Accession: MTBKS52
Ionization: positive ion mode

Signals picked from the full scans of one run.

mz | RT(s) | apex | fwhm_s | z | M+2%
243.104 | 325 | 1.7e1 | 4 | - | -
149.031 | 326 | 1.1e1 | 3 | - | -
177.062 | 326 | 9.1e0 | 5 | - | -
772.225 | 327 | 1.4e1 | 4 | - | -
155.008 | 327 | 2.7e1 | 4 | - | -
743.255 | 328 | 1.2e1 | 3 | - | -
741.220 | 329 | 2.5e1 | 10 | - | -
773.268 | 330 | 2.4e1 | 4 | - | -
963.301 | 331 | 2.5e1 | 4 | - | -
747.232 | 331 | 2.2e1 | 3 | - | -
775.195 | 331 | 1.4e1 | 4 | - | -
714.211 | 331 | 3.1e1 | 4 | - | -
186.967 | 331 | 2.6e1 | 7 | - | -
115.973 | 331 | 1.3e1 | 4 | - | -
762.195 | 331 | 8.1e0 | 3 | - | -
771.224 | 332 | 5.3e1 | 7 | 1 | -
755.278 | 332 | 3.1e1 | 3 | - | -
285.177 | 332 | 2.9e1 | 5 | - | -
447.239 | 332 | 2.4e1 | 3 | - | -
761.240 | 332 | 2.4e1 | 3 | - | -
715.203 | 333 | 5.3e1 | 3 | - | -
836.256 | 333 | 3.4e1 | 4 | - | -
711.189 | 333 | 1.6e1 | 3 | - | -
271.198 | 334 | 5.7e1 | 4 | 1 | -
835.275 | 334 | 4.9e1 | 4 | - | -
128.955 | 334 | 4.3e1 | 6 | - | -
666.219 | 334 | 3.9e1 | 4 | - | -
613.327 | 334 | 3.4e1 | 3 | - | -
597.180 | 334 | 1.7e1 | 4 | - | -
317.254 | 334 | 4.3e1 | 4 | - | -
823.256 | 334 | 1.5e1 | 4 | - | -
597.315 | 334 | 1.4e1 | 4 | - | -
630.328 | 334 | 1.1e1 | 4 | - | -
102.095 | 335 | 2.8e1 | 6 | - | -
201.018 | 335 | 1.9e1 | 7 | - | -
142.967 | 335 | 1.1e1 | 14 | - | -
741.239 | 336 | 2.5e1 | 5 | - | -
494.162 | 337 | 9.1e0 | 4 | - | -
155.006 | 337 | 3.4e1 | 5 | - | -
660.211 | 338 | 4.7e1 | 4 | - | -
